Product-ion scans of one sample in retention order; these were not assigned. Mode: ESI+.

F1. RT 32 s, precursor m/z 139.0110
(78.9958, 273)
(79.0206, 112)
(88.9912, 157)
(97.0059, 1000)
(99.0029, 40)
(104.9564, 69)
(105.9631, 43)
(106.9776, 46)
(108.9901, 83)
(115.0187, 50)
(120.0261, 47)
(120.9883, 61)
(122.9678, 121)
(124.9860, 42)
(127.9739, 42)

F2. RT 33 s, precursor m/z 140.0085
(78.9926, 205)
(79.0224, 168)
(80.9880, 148)
(88.9916, 98)
(93.8768, 73)
(97.0068, 1000)
(99.0026, 508)
(104.9766, 53)
(104.9925, 56)
(107.9607, 59)
(108.9892, 40)
(109.9571, 41)
(110.0096, 112)
(122.9549, 124)
(124.9631, 201)
(125.9710, 174)
(131.9953, 56)

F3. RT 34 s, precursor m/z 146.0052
(71.9282, 110)
(72.9358, 162)
(86.0032, 305)
(86.1106, 181)
(86.9909, 577)
(88.9141, 117)
(90.9457, 560)
(91.9463, 104)
(95.0071, 1000)
(95.9988, 149)
(104.0128, 225)
(106.9241, 295)
(107.9500, 116)
(116.9056, 106)
(118.8779, 111)
(123.9925, 209)
(134.9185, 423)
(136.9123, 183)

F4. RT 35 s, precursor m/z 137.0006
(76.9954, 69)
(77.9861, 477)
(78.9954, 99)
(86.0028, 204)
(86.9681, 49)
(86.9923, 864)
(87.9289, 102)
(87.9932, 143)
(95.0082, 1000)
(95.1121, 84)
(95.9974, 879)
(97.0027, 171)
(99.0036, 156)
(104.0130, 629)
(108.0082, 48)
(116.0061, 168)
(125.0108, 48)

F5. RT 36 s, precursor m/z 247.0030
(125.0001, 189)
(125.9714, 56)
(140.9946, 215)
(143.0107, 498)
(143.9838, 301)
(153.8949, 100)
(159.0074, 1000)
(166.9976, 42)
(168.9166, 64)
(168.9909, 331)
(171.9034, 198)
(171.9863, 54)
(186.9264, 256)
(187.0016, 475)
(189.9122, 46)

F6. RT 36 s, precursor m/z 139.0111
(78.9946, 238)
(79.0199, 42)
(88.9899, 90)
(97.0068, 1000)
(104.9583, 42)
(106.0089, 49)
(108.9847, 43)
(109.0109, 80)
(120.9880, 72)
(122.9704, 117)

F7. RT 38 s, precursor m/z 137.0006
(77.9881, 320)
(79.0196, 43)
(86.0023, 268)
(86.9921, 654)
(87.9924, 130)
(94.9161, 44)
(95.0085, 1000)
(95.9993, 522)
(96.0293, 43)
(96.9981, 78)
(102.9512, 72)
(104.0143, 326)
(116.0048, 231)
(116.0246, 47)
(118.9489, 47)

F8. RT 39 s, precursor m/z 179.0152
(79.0213, 48)
(86.9961, 51)
(92.0570, 51)
(97.0051, 99)
(101.0039, 648)
(104.9532, 53)
(106.0112, 47)
(110.0077, 192)
(125.0038, 45)
(140.0108, 494)
(142.9742, 433)
(143.0082, 58)
(143.9819, 88)
(159.0073, 1000)
(160.9881, 68)
(161.0136, 69)
(174.9836, 186)
(175.9779, 47)

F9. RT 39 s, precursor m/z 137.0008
(76.9982, 117)
(77.9869, 163)
(78.9942, 102)
(86.0026, 443)
(86.9917, 611)
(87.0755, 47)
(87.9967, 65)
(95.0081, 1000)
(95.9982, 482)
(97.0057, 112)
(104.0134, 525)
(107.0011, 57)
(116.0042, 107)
(125.0090, 56)

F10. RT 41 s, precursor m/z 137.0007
(76.9975, 102)
(77.9881, 232)
(79.0079, 57)
(86.0034, 512)
(86.9923, 627)
(87.9964, 87)
(88.9725, 45)
(88.9981, 81)
(95.0089, 1000)
(95.9987, 666)
(97.0053, 215)
(100.9344, 41)
(104.0130, 409)
(107.0008, 60)
(116.0035, 205)

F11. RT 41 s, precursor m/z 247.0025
(99.0031, 63)
(108.9162, 63)
(109.9773, 85)
(125.0000, 275)
(125.9728, 59)
(140.9964, 187)
(143.0110, 332)
(143.9824, 314)
(153.8940, 229)
(157.0111, 55)
(159.0072, 1000)
(168.9171, 134)
(168.9896, 376)
(171.9028, 175)
(171.9771, 71)
(186.9293, 449)
(187.0011, 628)
(189.9131, 91)

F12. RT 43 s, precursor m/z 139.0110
(78.9962, 464)
(79.0205, 121)
(88.9930, 56)
(96.0072, 43)
(97.0061, 1000)
(99.0013, 148)
(104.9584, 99)
(108.9912, 123)
(115.0204, 43)
(118.0167, 95)
(122.9645, 148)
(123.9780, 117)
(135.9511, 76)

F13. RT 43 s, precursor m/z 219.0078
(97.0037, 58)
(99.0040, 49)
(140.9957, 131)
(143.9282, 65)
(143.9824, 312)
(158.9541, 256)
(158.9825, 65)
(159.0074, 1000)
(176.9768, 76)
(196.9546, 42)
(219.0118, 120)

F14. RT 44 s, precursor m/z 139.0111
(78.9954, 397)
(79.0198, 47)
(88.9924, 214)
(89.0176, 42)
(97.0073, 1000)
(99.0025, 62)
(109.0154, 58)
(115.0174, 59)
(118.0156, 66)
(122.9687, 112)

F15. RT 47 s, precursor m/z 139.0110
(78.9946, 340)
(79.0186, 52)
(88.9932, 60)
(95.0021, 54)
(96.0111, 67)
(96.9520, 44)
(97.0070, 1000)
(99.0004, 85)
(104.9561, 40)
(108.9850, 47)
(121.0625, 44)
(122.9701, 116)

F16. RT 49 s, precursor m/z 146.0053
(71.9282, 474)
(72.9362, 461)
(86.0018, 433)
(86.9908, 259)
(88.9652, 283)
(90.9502, 791)
(95.0069, 1000)
(96.0008, 655)
(100.9427, 204)
(104.0127, 581)
(108.9217, 212)
(108.9582, 215)
(116.9081, 600)
(122.9367, 164)
(128.9909, 177)
(134.9213, 465)
(135.9203, 205)
(136.9152, 392)

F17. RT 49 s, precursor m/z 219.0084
(99.0034, 65)
(140.9959, 253)
(143.9829, 517)
(145.9783, 63)
(159.0067, 1000)
(177.0175, 45)
(200.9989, 66)
(219.0070, 161)

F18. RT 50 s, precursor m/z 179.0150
(87.9907, 53)
(92.0559, 70)
(97.0044, 60)
(101.0028, 986)
(102.0054, 68)
(106.0089, 75)
(110.0046, 58)
(119.0206, 55)
(131.9937, 54)
(140.0105, 616)
(142.9742, 518)
(143.0161, 79)
(143.9756, 82)
(148.9974, 62)
(159.0062, 1000)
(174.9826, 180)
(176.9958, 71)
(177.0172, 57)

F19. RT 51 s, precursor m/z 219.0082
(90.0004, 49)
(97.0066, 50)
(125.9585, 41)
(125.9733, 87)
(131.0028, 47)
(140.9942, 189)
(141.9890, 48)
(143.9816, 454)
(158.9482, 98)
(159.0059, 1000)
(168.9500, 60)
(169.0074, 43)
(177.0179, 55)
(187.9629, 48)
(201.0039, 51)
(203.9850, 43)
(219.0116, 202)

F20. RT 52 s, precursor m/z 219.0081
(80.9970, 44)
(90.9496, 47)
(97.0068, 70)
(110.9831, 50)
(122.9834, 88)
(125.9567, 44)
(140.9957, 100)
(141.0649, 48)
(143.9299, 81)
(143.9816, 190)
(144.9742, 66)
(158.9479, 51)
(159.0061, 1000)
(201.0050, 45)
(219.0096, 164)

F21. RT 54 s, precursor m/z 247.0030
(90.9039, 135)
(97.0069, 55)
(124.8539, 64)
(125.0000, 230)
(127.9875, 75)
(140.9954, 90)
(143.0125, 362)
(143.9821, 311)
(144.9358, 41)
(153.8904, 221)
(159.0062, 1000)
(168.9192, 77)
(168.9893, 317)
(171.9036, 286)
(173.8979, 43)
(186.9293, 278)
(187.0017, 686)
(189.9122, 134)

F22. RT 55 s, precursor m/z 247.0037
(90.9010, 48)
(99.0025, 50)
(109.9724, 45)
(125.0000, 187)
(125.9722, 71)
(140.9961, 158)
(143.0125, 358)
(143.9835, 437)
(153.8940, 170)
(157.0114, 50)
(159.0063, 1000)
(168.9163, 161)
(168.9906, 196)
(171.9018, 211)
(171.9810, 61)
(186.9280, 332)
(187.0019, 396)
(189.9138, 66)

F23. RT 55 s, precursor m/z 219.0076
(99.0017, 129)
(122.9838, 47)
(125.9712, 54)
(140.9948, 92)
(141.9583, 49)
(143.9815, 381)
(152.9631, 48)
(157.0113, 80)
(158.9532, 132)
(159.0069, 1000)
(200.9885, 41)
(203.9871, 42)
(219.0088, 43)

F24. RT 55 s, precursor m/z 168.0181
(90.9995, 94)
(91.9834, 91)
(92.9943, 130)
(100.0002, 1000)
(101.0030, 487)
(101.9975, 720)
(102.9698, 245)
(102.9961, 93)
(108.0160, 897)
(109.0074, 326)
(111.0013, 385)
(120.9801, 104)
(121.9867, 79)
(129.0139, 95)
(137.0143, 127)
(138.0176, 629)
(138.9907, 127)
(151.9966, 129)

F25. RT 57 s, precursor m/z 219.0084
(78.9941, 67)
(99.0038, 131)
(110.0043, 45)
(122.9872, 59)
(138.9997, 52)
(140.9977, 255)
(143.9250, 67)
(143.9664, 100)
(143.9820, 197)
(158.9519, 79)
(159.0067, 1000)
(168.9514, 57)
(179.0194, 63)
(200.9988, 62)
(219.0081, 100)

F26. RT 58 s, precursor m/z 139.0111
(78.9957, 525)
(79.0203, 150)
(88.9900, 187)
(97.0074, 1000)
(99.0065, 56)
(104.9553, 103)
(106.9715, 48)
(108.9884, 91)
(109.0109, 208)
(115.0166, 47)
(118.0176, 89)
(120.9838, 57)
(122.9685, 132)
(123.9748, 54)

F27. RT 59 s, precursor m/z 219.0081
(97.0047, 65)
(125.9699, 40)
(134.9571, 92)
(140.9975, 142)
(143.9832, 359)
(158.9541, 102)
(159.0066, 1000)
(219.0118, 150)

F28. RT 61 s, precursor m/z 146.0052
(70.9550, 258)
(72.9378, 487)
(78.0107, 204)
(88.9666, 234)
(90.9479, 814)
(95.0074, 932)
(95.9993, 282)
(104.0122, 439)
(108.0073, 217)
(108.9545, 267)
(116.9093, 327)
(117.9707, 206)
(118.9065, 228)
(118.9758, 266)
(123.9908, 378)
(134.9200, 1000)
(135.9200, 249)
(136.9163, 414)

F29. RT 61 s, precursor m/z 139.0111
(76.9647, 64)
(78.9953, 595)
(86.0045, 80)
(88.9902, 128)
(90.9986, 43)
(95.9917, 52)
(97.0066, 1000)
(97.9903, 49)
(99.0022, 52)
(104.9581, 96)
(105.0099, 49)
(105.9636, 185)
(108.9904, 91)
(117.0152, 41)
(118.0134, 111)
(120.9931, 47)
(124.9817, 58)
(125.9571, 89)

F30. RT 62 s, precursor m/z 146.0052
(71.9272, 255)
(72.9361, 273)
(77.9879, 385)
(86.9918, 705)
(87.9283, 363)
(87.9938, 131)
(88.9665, 188)
(95.0094, 1000)
(95.9982, 259)
(105.0148, 156)
(108.9576, 193)
(116.9081, 325)
(116.9783, 133)
(118.9006, 199)
(123.9887, 280)
(134.9181, 178)
(136.9174, 147)
(137.9265, 182)

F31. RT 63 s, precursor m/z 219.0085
(97.0043, 79)
(99.0024, 192)
(140.9961, 171)
(143.9280, 52)
(143.9818, 616)
(158.9501, 103)
(159.0054, 1000)
(219.0113, 96)

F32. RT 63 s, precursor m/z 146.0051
(83.8768, 151)
(86.0026, 377)
(86.9877, 242)
(90.9463, 558)
(95.0082, 1000)
(95.9980, 403)
(100.9429, 161)
(101.9449, 125)
(104.0108, 526)
(108.9562, 269)
(114.9902, 151)
(115.9791, 147)
(116.9088, 380)
(118.9083, 182)
(123.9917, 136)
(124.9366, 125)
(124.9700, 151)
(134.9206, 346)

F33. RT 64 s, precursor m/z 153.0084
(78.9797, 65)
(78.9954, 326)
(94.9772, 51)
(97.0070, 1000)
(101.0101, 204)
(104.9927, 140)
(108.9915, 75)
(109.0123, 127)
(110.0194, 204)
(118.0135, 61)
(122.9695, 50)
(123.0058, 190)
(124.9951, 70)
(132.0163, 56)
(139.0008, 66)
(140.9804, 364)
(141.0155, 283)
(141.9900, 135)

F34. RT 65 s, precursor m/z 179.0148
(96.0119, 111)
(97.0073, 219)
(99.0035, 78)
(101.0028, 869)
(110.0078, 152)
(111.0089, 61)
(119.9950, 76)
(124.9624, 117)
(140.0105, 772)
(140.9922, 60)
(142.9746, 620)
(143.9821, 121)
(147.9995, 73)
(152.9652, 87)
(159.0060, 1000)
(160.9946, 86)
(174.9843, 303)
(175.9823, 78)

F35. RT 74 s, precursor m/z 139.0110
(78.9960, 294)
(79.0190, 70)
(88.9618, 52)
(88.9903, 91)
(97.0071, 1000)
(99.0033, 81)
(104.9525, 43)
(108.9927, 60)
(109.0121, 54)
(118.0169, 70)
(118.9926, 40)
(120.9903, 102)
(122.9684, 114)
(123.9780, 66)
(125.9568, 64)

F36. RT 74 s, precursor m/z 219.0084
(99.0005, 117)
(140.9954, 109)
(143.9281, 75)
(143.9841, 228)
(158.9511, 82)
(159.0065, 1000)

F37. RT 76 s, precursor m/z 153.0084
(78.9957, 400)
(79.0220, 205)
(88.9889, 117)
(97.0071, 1000)
(101.0133, 314)
(104.9952, 154)
(106.9709, 178)
(108.9895, 198)
(109.0106, 147)
(110.0177, 193)
(118.0175, 221)
(122.9692, 194)
(123.0088, 394)
(138.9996, 159)
(140.9622, 169)
(140.9789, 257)
(141.0178, 281)
(141.9857, 142)

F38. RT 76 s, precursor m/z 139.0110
(78.9946, 438)
(79.0191, 175)
(79.9990, 43)
(86.9971, 82)
(88.9902, 126)
(92.9309, 43)
(93.0139, 73)
(95.9995, 42)
(96.0720, 51)
(97.0062, 1000)
(99.0020, 72)
(101.9960, 44)
(104.9591, 119)
(109.0092, 167)
(118.0137, 43)
(120.9897, 66)
(122.9676, 55)
(123.9771, 62)

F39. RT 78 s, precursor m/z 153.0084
(78.9624, 80)
(78.9949, 596)
(90.9807, 103)
(97.0067, 1000)
(101.0140, 214)
(104.9597, 99)
(104.9938, 189)
(108.9893, 171)
(109.0104, 71)
(110.0161, 129)
(115.0175, 92)
(118.0164, 199)
(122.9698, 188)
(123.0081, 337)
(139.0012, 115)
(140.9798, 482)
(141.0160, 591)
(141.9877, 153)

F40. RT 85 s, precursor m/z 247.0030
(90.9008, 62)
(97.0059, 75)
(108.9146, 65)
(109.9793, 104)
(124.9980, 57)
(125.0116, 55)
(140.9962, 180)
(143.0110, 489)
(143.9821, 169)
(153.8929, 190)
(157.0131, 53)
(159.0071, 1000)
(168.9157, 215)
(168.9906, 175)
(171.9044, 262)
(186.9282, 270)
(187.0011, 719)
(189.9125, 130)

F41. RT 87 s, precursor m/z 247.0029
(90.9038, 104)
(97.0083, 81)
(99.0021, 50)
(106.9886, 43)
(108.9120, 114)
(140.9973, 209)
(143.0107, 506)
(143.9826, 378)
(153.8937, 224)
(159.0066, 1000)
(168.9163, 149)
(168.9908, 284)
(169.9901, 44)
(171.9055, 308)
(186.9294, 329)
(187.0018, 641)
(188.9303, 42)
(204.9363, 46)

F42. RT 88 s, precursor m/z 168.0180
(95.0087, 91)
(96.0256, 126)
(100.0024, 885)
(100.9929, 578)
(101.0030, 547)
(101.9983, 416)
(102.9664, 120)
(108.0167, 1000)
(109.0052, 444)
(111.0026, 201)
(112.0115, 120)
(120.9800, 199)
(129.0138, 118)
(137.0101, 140)
(138.0197, 406)
(138.9881, 149)
(139.9924, 107)
(155.0228, 279)

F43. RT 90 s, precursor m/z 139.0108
(78.9962, 456)
(89.9999, 43)
(90.9778, 56)
(97.0060, 1000)
(104.9533, 79)
(105.9633, 42)
(115.0212, 59)
(118.0154, 40)
(122.9682, 208)
(123.9767, 63)

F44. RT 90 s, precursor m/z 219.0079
(140.9952, 108)
(141.9923, 47)
(143.9833, 277)
(158.9523, 90)
(159.0061, 1000)
(168.9471, 45)
(200.9983, 62)
(219.0077, 217)

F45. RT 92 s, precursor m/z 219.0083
(78.9933, 53)
(80.9903, 47)
(97.0058, 117)
(98.9852, 77)
(107.9504, 50)
(120.9837, 55)
(133.8685, 52)
(134.9611, 55)
(140.9923, 156)
(142.9750, 75)
(143.9311, 53)
(143.9827, 398)
(152.9652, 70)
(157.0130, 50)
(158.9481, 67)
(159.0071, 1000)
(168.9525, 57)
(219.0078, 122)

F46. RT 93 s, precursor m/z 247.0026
(125.0016, 165)
(125.9944, 73)
(127.9911, 70)
(140.9933, 212)
(143.0104, 385)
(143.9833, 667)
(153.8938, 338)
(157.0131, 89)
(158.9812, 105)
(159.0062, 1000)
(168.9169, 97)
(168.9911, 297)
(171.9047, 409)
(186.9272, 530)
(186.9770, 102)
(187.0010, 962)
(189.9154, 181)
(204.9377, 99)

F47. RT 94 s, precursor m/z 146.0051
(70.9526, 270)
(76.9967, 251)
(87.9061, 646)
(90.9469, 875)
(95.0090, 1000)
(96.0004, 648)
(97.0016, 568)
(97.9911, 325)
(98.9593, 284)
(106.9994, 342)
(108.9610, 317)
(110.9965, 258)
(116.9057, 417)
(116.9239, 309)
(118.9031, 276)
(123.9808, 360)
(124.9925, 256)
(134.9188, 601)

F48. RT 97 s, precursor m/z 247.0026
(90.9024, 171)
(125.0018, 326)
(125.9743, 98)
(140.9949, 148)
(143.0106, 472)
(143.9831, 306)
(144.0139, 65)
(153.8930, 287)
(157.0134, 119)
(159.0059, 1000)
(166.9931, 59)
(168.9170, 272)
(168.9886, 252)
(171.9021, 204)
(186.9288, 388)
(187.0011, 767)
(189.9134, 86)
(204.9388, 79)

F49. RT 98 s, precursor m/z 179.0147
(79.0198, 88)
(91.0562, 144)
(92.0534, 94)
(97.0070, 100)
(99.0029, 111)
(101.0029, 588)
(119.0484, 77)
(124.9633, 165)
(134.9563, 93)
(140.0104, 884)
(141.0009, 132)
(142.9734, 493)
(143.9792, 79)
(152.9649, 78)
(159.0070, 1000)
(160.9879, 75)
(174.9827, 85)
(175.9847, 82)

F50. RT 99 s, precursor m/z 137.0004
(76.9989, 55)
(77.9868, 305)
(78.9911, 82)
(86.0029, 111)
(86.9931, 623)
(87.9286, 48)
(87.9915, 91)
(95.0083, 1000)
(95.9979, 702)
(97.0037, 162)
(104.0120, 324)
(116.0038, 182)

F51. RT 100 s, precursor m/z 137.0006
(76.9865, 57)
(77.9850, 181)
(85.9988, 107)
(86.9929, 1000)
(87.9285, 77)
(87.9971, 45)
(91.9389, 43)
(91.9834, 52)
(95.0075, 617)
(95.9988, 667)
(97.0072, 179)
(100.9880, 64)
(102.0023, 110)
(102.9483, 66)
(104.0137, 676)
(105.0160, 53)
(109.0048, 54)
(116.0068, 71)

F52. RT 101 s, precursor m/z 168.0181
(69.9994, 92)
(91.9815, 118)
(92.9911, 90)
(100.0010, 700)
(100.9967, 432)
(101.9982, 631)
(102.9714, 97)
(102.9965, 118)
(108.0165, 1000)
(108.9846, 105)
(109.0050, 604)
(110.0087, 119)
(111.0014, 210)
(138.0184, 518)
(138.9878, 177)
(139.9978, 85)
(151.9949, 180)
(152.9668, 85)

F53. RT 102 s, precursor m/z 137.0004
(71.0083, 69)
(77.9867, 219)
(82.9712, 56)
(86.0031, 322)
(86.9918, 904)
(88.0002, 48)
(89.9909, 48)
(95.0080, 1000)
(95.9983, 352)
(97.0014, 65)
(104.0121, 472)
(109.9889, 44)
(116.0088, 107)
(125.0077, 79)

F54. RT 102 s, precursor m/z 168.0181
(78.9998, 148)
(88.0090, 77)
(91.9845, 195)
(92.9920, 300)
(100.0007, 767)
(101.0039, 227)
(101.9964, 1000)
(102.9642, 130)
(103.0022, 57)
(108.0159, 289)
(109.0063, 426)
(110.0088, 273)
(111.0026, 156)
(112.0057, 87)
(119.0063, 138)
(120.9813, 200)
(138.0179, 433)
(151.9954, 84)

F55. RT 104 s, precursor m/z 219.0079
(79.0209, 100)
(97.0070, 92)
(105.0140, 60)
(107.9608, 60)
(108.9930, 66)
(111.0813, 71)
(123.9760, 59)
(125.9724, 97)
(133.0443, 78)
(140.9977, 258)
(143.9827, 527)
(144.9832, 63)
(157.0098, 93)
(158.9532, 190)
(159.0042, 1000)
(161.0103, 64)
(176.9734, 63)
(219.0070, 341)

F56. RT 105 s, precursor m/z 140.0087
(78.9956, 763)
(79.0208, 132)
(88.9907, 124)
(93.9776, 163)
(97.0064, 1000)
(99.0014, 752)
(101.9819, 120)
(104.9607, 113)
(109.0112, 121)
(110.9650, 196)
(111.0017, 139)
(111.9959, 103)
(115.0080, 169)
(117.0075, 441)
(122.9883, 99)
(123.9787, 117)
(124.9624, 293)
(132.0065, 131)

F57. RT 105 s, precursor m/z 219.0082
(99.0005, 52)
(120.9862, 41)
(123.0019, 47)
(124.9686, 42)
(125.9726, 42)
(132.9997, 56)
(140.9968, 154)
(141.9854, 47)
(143.9803, 170)
(144.9693, 46)
(145.9769, 64)
(158.9525, 91)
(159.0067, 1000)
(177.0148, 65)
(219.0080, 57)

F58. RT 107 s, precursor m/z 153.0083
(78.9975, 241)
(89.9083, 46)
(97.0070, 1000)
(101.0138, 308)
(104.9940, 157)
(110.0188, 112)
(118.0168, 184)
(122.9688, 72)
(123.0061, 208)
(127.0012, 56)
(138.9989, 95)
(140.9818, 278)
(141.0161, 259)
(141.9872, 147)

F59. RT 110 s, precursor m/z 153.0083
(78.9964, 334)
(79.0201, 66)
(88.9940, 55)
(97.0065, 1000)
(101.0126, 141)
(104.9945, 283)
(109.0107, 156)
(110.0195, 220)
(123.0072, 219)
(138.9626, 48)
(138.9997, 139)
(140.9799, 231)
(141.0138, 152)
(141.9896, 85)

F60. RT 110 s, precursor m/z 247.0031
(90.9020, 81)
(108.9138, 85)
(125.0010, 187)
(125.9715, 108)
(126.9196, 49)
(140.9943, 93)
(143.0095, 227)
(143.9823, 249)
(153.8944, 186)
(157.0131, 46)
(159.0070, 1000)
(161.9941, 51)
(168.9169, 274)
(168.9913, 259)
(171.9043, 266)
(186.9272, 373)
(187.0010, 576)
(189.9134, 125)

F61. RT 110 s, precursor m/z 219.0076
(78.9987, 40)
(79.0224, 42)
(99.0037, 63)
(115.0197, 78)
(122.9848, 83)
(125.9732, 42)
(140.9952, 271)
(143.9843, 420)
(145.9766, 41)
(152.9620, 54)
(158.9532, 219)
(159.0066, 1000)
(161.0108, 51)
(200.9987, 53)

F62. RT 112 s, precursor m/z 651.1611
(234.0759, 1000)
(235.0784, 124)
(262.0700, 40)
(280.0814, 475)
(281.0867, 61)
(308.0748, 116)
(326.0872, 436)
(327.0883, 53)

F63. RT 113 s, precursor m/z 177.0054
(77.9877, 71)
(86.0031, 239)
(86.9957, 138)
(87.9942, 48)
(95.0089, 1000)
(96.0050, 249)
(97.0007, 47)
(104.0136, 471)
(105.0115, 72)
(108.9940, 45)
(116.0036, 179)
(117.0029, 192)
(118.0010, 106)
(125.0113, 98)
(126.0073, 52)
(146.0069, 81)
(147.0045, 92)
(174.9840, 68)

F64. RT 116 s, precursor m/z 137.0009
(72.9361, 68)
(72.9935, 67)
(76.9947, 86)
(77.9874, 323)
(79.0213, 64)
(86.0041, 89)
(86.9922, 942)
(87.9891, 63)
(95.0086, 1000)
(95.9971, 744)
(97.0150, 72)
(104.0148, 345)
(105.0054, 68)
(108.0088, 85)
(108.9981, 63)
(111.9265, 60)
(116.0049, 119)
(120.9644, 89)

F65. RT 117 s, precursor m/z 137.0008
(76.9950, 156)
(77.9871, 125)
(85.9991, 232)
(86.8741, 48)
(86.9480, 49)
(86.9919, 838)
(87.9259, 46)
(95.0079, 1000)
(95.9978, 730)
(97.0038, 68)
(104.0147, 515)
(107.9897, 113)
(116.0034, 89)

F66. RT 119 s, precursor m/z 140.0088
(78.9974, 365)
(80.0254, 146)
(81.0605, 82)
(88.9999, 271)
(94.0631, 195)
(94.9108, 224)
(95.0686, 93)
(97.0072, 1000)
(99.0028, 612)
(102.9902, 147)
(104.9529, 122)
(104.9674, 140)
(110.9894, 202)
(111.9776, 153)
(115.0062, 156)
(117.0146, 154)
(122.9681, 86)
(124.9637, 385)

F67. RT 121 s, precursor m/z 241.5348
(79.0219, 136)
(84.9590, 587)
(86.0024, 166)
(95.0081, 1000)
(96.0058, 188)
(102.9681, 165)
(103.9965, 127)
(104.0146, 357)
(116.0061, 763)
(125.0110, 143)
(134.9778, 243)
(138.9895, 170)
(146.0071, 236)
(152.9913, 194)
(162.9747, 458)
(180.9851, 497)
(196.0305, 110)
(198.9961, 220)

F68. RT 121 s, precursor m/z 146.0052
(71.9288, 125)
(72.9375, 540)
(77.9874, 240)
(86.0049, 476)
(86.9941, 1000)
(88.9666, 147)
(90.9460, 609)
(95.0072, 753)
(95.9973, 398)
(96.9999, 148)
(98.9690, 141)
(104.0163, 511)
(105.0056, 144)
(117.9134, 138)
(126.9691, 228)
(134.9182, 238)
(135.9221, 128)
(136.9174, 272)

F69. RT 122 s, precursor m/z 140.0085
(77.0381, 319)
(78.9586, 156)
(78.9954, 359)
(80.0226, 234)
(80.9903, 282)
(90.9771, 257)
(94.0636, 1000)
(95.0498, 181)
(97.0056, 907)
(99.0041, 459)
(105.0126, 241)
(105.0439, 799)
(107.9618, 141)
(109.0019, 291)
(122.0585, 177)
(122.9512, 124)
(122.9668, 229)
(122.9869, 217)

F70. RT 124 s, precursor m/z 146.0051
(72.9351, 520)
(76.9980, 529)
(77.9849, 231)
(88.9692, 146)
(90.9438, 1000)
(95.0078, 188)
(96.0006, 471)
(102.9505, 133)
(106.9261, 141)
(106.9821, 149)
(109.9592, 159)
(115.9799, 152)
(116.0033, 193)
(118.9039, 164)
(123.9932, 188)
(124.9875, 142)
(134.9195, 740)
(136.9156, 218)

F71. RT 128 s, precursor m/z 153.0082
(76.9620, 75)
(78.9964, 345)
(88.9916, 90)
(90.9790, 114)
(92.0174, 81)
(97.0073, 1000)
(101.0150, 108)
(104.9940, 383)
(106.9747, 69)
(108.9888, 142)
(109.0130, 165)
(118.0145, 313)
(122.9672, 187)
(123.0076, 229)
(139.0004, 170)
(140.9789, 245)
(141.0155, 254)
(141.9850, 163)

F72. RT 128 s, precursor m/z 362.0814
(133.0721, 73)
(152.9926, 59)
(160.0041, 54)
(174.0041, 99)
(190.0371, 83)
(204.0749, 45)
(212.9881, 52)
(215.0148, 55)
(217.0115, 52)
(223.9379, 59)
(230.1061, 52)
(258.9205, 56)
(284.0907, 50)
(293.0793, 48)
(302.0625, 49)
(303.1045, 132)
(351.1123, 46)
(362.0857, 1000)

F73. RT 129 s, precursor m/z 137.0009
(76.9979, 46)
(77.9860, 274)
(80.0103, 82)
(86.0011, 539)
(86.9921, 817)
(87.0964, 42)
(95.0080, 1000)
(95.9966, 666)
(99.0013, 59)
(102.9533, 55)
(104.0131, 301)
(116.0033, 138)
(116.9953, 42)
(120.9606, 69)
(125.0092, 165)

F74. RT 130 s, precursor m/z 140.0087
(75.9566, 204)
(78.9958, 368)
(81.0168, 159)
(81.0330, 105)
(88.9926, 113)
(90.9918, 152)
(95.9720, 120)
(97.0061, 1000)
(99.0035, 939)
(101.9940, 340)
(108.9972, 194)
(109.9741, 170)
(110.0096, 251)
(120.9681, 137)
(122.9779, 135)
(124.9636, 374)
(124.9987, 233)
(125.9676, 129)

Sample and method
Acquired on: Maxis II HD Bruker q-TOF
Preparation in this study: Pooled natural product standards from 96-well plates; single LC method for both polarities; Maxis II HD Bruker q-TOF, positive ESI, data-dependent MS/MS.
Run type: standard
Dataset: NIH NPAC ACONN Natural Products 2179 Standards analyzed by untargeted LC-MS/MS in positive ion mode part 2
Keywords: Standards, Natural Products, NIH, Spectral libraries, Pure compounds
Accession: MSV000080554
